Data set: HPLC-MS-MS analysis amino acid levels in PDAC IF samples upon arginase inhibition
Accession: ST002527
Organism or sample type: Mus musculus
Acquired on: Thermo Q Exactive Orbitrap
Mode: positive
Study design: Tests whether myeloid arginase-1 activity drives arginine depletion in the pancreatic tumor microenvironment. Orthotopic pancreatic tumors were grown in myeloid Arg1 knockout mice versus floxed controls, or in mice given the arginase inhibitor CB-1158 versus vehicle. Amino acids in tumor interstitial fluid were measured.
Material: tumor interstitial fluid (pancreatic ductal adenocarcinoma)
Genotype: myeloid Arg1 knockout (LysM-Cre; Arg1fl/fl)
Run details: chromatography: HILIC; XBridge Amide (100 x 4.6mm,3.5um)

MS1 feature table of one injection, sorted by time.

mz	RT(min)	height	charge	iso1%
196.9521	6.68	4.7e5	-	-
115.0501	6.68	1.2e5	-	-
395.0855	6.68	1.2e5	-	-
412.1122	6.68	1.2e5	-	-
316.1608	6.68	1.1e5	-	-
264.0533	6.68	7.8e4	-	-
160.9011	6.68	6.6e4	-	-
378.0704	6.68	6.1e4	-	-
341.2428	6.68	4.8e4	-	-
137.1887	6.70	4.9e4	-	-
211.2729	6.73	9.3e5	-	-
278.9551	6.73	5.6e5	-	-
232.2016	6.73	4.3e5	-	-
136.0618	6.73	4.1e5	-	-
184.0635	6.73	4.0e5	-	-
206.0771	6.73	2.8e5	-	-
245.2332	6.73	2.6e5	-	-
234.9168	6.73	1.9e5	-	-
222.0191	6.73	1.4e5	-	-
210.2666	6.73	1.3e5	-	-
376.9313	6.73	1.1e5	-	-
360.9576	6.73	1.1e5	-	-
204.2199	6.73	1.0e5	-	-
213.1594	6.73	9.0e4	-	-
300.9456	6.73	8.1e4	-	-
269.1004	6.73	7.8e4	-	-
221.1620	6.73	7.3e4	-	-
226.0822	6.73	7.3e4	-	-
258.1082	6.73	6.8e4	-	-
185.0587	6.73	6.0e4	-	-
205.0638	6.73	5.8e4	-	-
436.9433	6.73	5.8e4	-	-
228.1591	6.73	5.1e4	-	-
161.9923	6.73	5.1e4	-	-
240.0154	6.73	4.7e4	-	-
183.0324	6.73	4.7e4	-	-
137.0499	6.75	9.2e5	1	6
200.0539	6.75	8.9e5	1	10
212.9571	6.75	8.5e5	-	-
199.0387	6.75	8.5e5	-	-
137.0394	6.75	8.3e5	-	-
284.1254	6.75	5.0e5	-	-
163.1088	6.75	4.5e5	-	-
137.0379	6.75	4.2e5	-	-
175.9987	6.75	4.0e5	-	-
181.0096	6.75	4.0e5	-	-
202.9690	6.75	3.8e5	-	-
180.9781	6.75	3.5e5	-	-
235.0134	6.75	3.1e5	-	-
201.0647	6.75	2.9e5	-	-
186.9951	6.75	2.5e5	-	-
225.0717	6.75	2.2e5	-	-
185.0910	6.75	1.9e5	-	-
197.1030	6.75	1.9e5	-	-
240.0652	6.75	1.9e5	-	-
332.9902	6.75	1.3e5	-	-
160.0249	6.75	1.3e5	-	-
227.2226	6.75	1.2e5	-	-
317.0160	6.75	1.2e5	-	-
206.0271	6.75	1.1e5	-	-
214.9552	6.75	1.1e5	-	-
224.0876	6.75	1.1e5	-	-
243.9438	6.75	9.6e4	-	-
259.0596	6.75	8.8e4	-	-
124.0239	6.75	8.2e4	-	-
247.0036	6.75	7.5e4	-	-
220.9411	6.75	7.3e4	-	-
114.0704	6.75	6.9e4	-	-
193.1332	6.75	6.8e4	-	-
344.9834	6.75	6.6e4	-	-
255.2065	6.75	6.3e4	-	-
206.0452	6.75	6.2e4	-	-
245.0420	6.75	6.2e4	-	-
238.9816	6.75	5.7e4	-	-
316.9197	6.75	5.7e4	-	-
141.1384	6.75	5.4e4	-	-
379.9928	6.75	5.2e4	-	-
208.0746	6.75	4.4e4	-	-
447.3456	6.75	4.1e4	-	-
227.0690	6.75	4.1e4	-	-
295.0655	6.77	8.3e5	1	11
276.0399	6.77	4.2e5	-	-
120.1032	6.77	2.6e5	-	-
262.9819	6.77	2.5e5	-	-
295.0342	6.77	1.9e5	-	-
371.0515	6.77	1.9e5	-	-
173.1165	6.77	1.4e5	-	-
239.9768	6.77	8.3e4	-	-
180.0321	6.77	7.8e4	-	-
272.0863	6.77	7.8e4	-	-
260.0625	6.77	7.7e4	-	-
338.9661	6.77	7.2e4	-	-
340.1873	6.77	5.7e4	-	-
284.9718	6.77	5.4e4	-	-
347.0070	6.77	5.2e4	-	-
242.2110	6.77	5.2e4	-	-
121.1003	6.77	4.7e4	-	-
204.0156	6.77	4.6e4	-	-
263.0308	6.77	3.9e4	-	-
96.9216	6.80	8.6e5	-	-
178.0720	6.80	4.9e5	-	-
146.0186	6.80	3.3e5	-	-
183.0612	6.80	3.3e5	-	-
467.1885	6.80	2.6e5	-	-
185.0210	6.80	2.4e5	-	-
158.0123	6.80	2.1e5	-	-
184.0452	6.80	1.9e5	-	-
166.0511	6.80	1.8e5	-	-
339.0167	6.80	1.8e5	-	-
218.0332	6.80	1.7e5	-	-
260.0438	6.80	1.5e5	-	-
75.0570	6.80	1.4e5	-	-
434.3116	6.80	1.2e5	-	-
223.0080	6.80	1.1e5	-	-
316.2736	6.80	1.1e5	-	-
177.0744	6.80	1.1e5	-	-
227.9697	6.80	1.0e5	-	-
98.9748	6.80	1.0e5	-	-
185.1279	6.80	9.3e4	-	-
116.8906	6.80	8.3e4	-	-
182.0256	6.80	8.2e4	-	-
148.0423	6.80	7.8e4	-	-
101.1072	6.80	7.4e4	-	-
232.9598	6.80	7.3e4	-	-
308.9454	6.80	7.1e4	-	-
110.0347	6.80	6.2e4	-	-
495.2397	6.80	6.2e4	-	-
240.9992	6.80	5.9e4	-	-
157.0971	6.80	5.5e4	-	-
377.1442	6.80	5.4e4	-	-
285.2165	6.80	4.2e4	-	-
418.2424	6.80	4.1e4	-	-
132.0767	6.80	3.9e4	-	-
345.2487	6.82	1.0e6	-	-
117.1133	6.82	8.2e5	-	-
153.0898	6.82	7.7e5	-	-
101.0708	6.82	5.2e5	-	-
213.1957	6.82	4.6e5	-	-
114.8925	6.82	3.0e5	-	-
446.2585	6.82	3.0e5	-	-
80.9477	6.82	2.9e5	-	-
121.0395	6.82	2.8e5	-	-
98.9185	6.82	2.7e5	-	-
155.0870	6.82	2.4e5	-	-
297.9905	6.82	2.3e5	-	-
213.9340	6.82	2.1e5	-	-
196.0957	6.82	2.0e5	-	-
274.1643	6.82	1.7e5	-	-
262.2008	6.82	1.7e5	-	-
451.2138	6.82	1.4e5	-	-
197.9601	6.82	1.3e5	-	-
188.1278	6.82	1.3e5	-	-
201.0260	6.82	1.3e5	-	-
146.1172	6.82	1.2e5	-	-
346.3303	6.82	1.1e5	-	-
82.9448	6.82	1.0e5	-	-
238.9867	6.82	1.0e5	-	-
312.2634	6.82	9.6e4	-	-
300.1796	6.82	9.4e4	-	-
121.9744	6.82	9.0e4	-	-
187.0959	6.82	8.8e4	-	-
300.1658	6.82	8.7e4	-	-
86.0712	6.82	8.4e4	-	-
490.2847	6.82	8.3e4	-	-
311.1454	6.82	8.1e4	-	-
251.1011	6.82	7.9e4	-	-
286.2482	6.82	7.3e4	-	-
261.1306	6.82	6.8e4	-	-
226.0476	6.82	6.5e4	-	-
323.0392	6.82	6.2e4	-	-
257.2219	6.82	5.6e4	-	-
98.0963	6.82	5.5e4	-	-
157.1414	6.82	5.5e4	-	-
80.0494	6.82	5.5e4	-	-
215.9313	6.82	4.9e4	-	-
73.0760	6.82	4.6e4	-	-
254.9604	6.82	4.2e4	-	-
358.0113	6.82	4.1e4	-	-
109.0759	6.82	4.0e4	-	-
194.1172	6.84	9.2e5	-	-
302.1954	6.84	9.0e5	1	18
124.0868	6.84	8.1e5	-	-
166.0721	6.84	4.2e5	-	-
126.0661	6.84	3.3e5	-	-
402.2322	6.84	3.0e5	-	-
266.1380	6.84	2.8e5	-	-
137.1041	6.84	2.5e5	-	-
236.1500	6.84	2.2e5	-	-
115.0630	6.84	2.2e5	-	-
239.2113	6.84	2.2e5	-	-
60.0639	6.84	1.8e5	-	-
287.1957	6.84	1.8e5	-	-
242.1128	6.84	1.6e5	-	-
119.0351	6.84	1.1e5	-	-
170.1172	6.84	9.3e4	-	-
214.9424	6.84	8.5e4	-	-
123.0913	6.84	6.9e4	-	-
154.0861	6.84	6.6e4	-	-
125.1072	6.84	6.2e4	-	-
344.2684	6.84	5.9e4	-	-
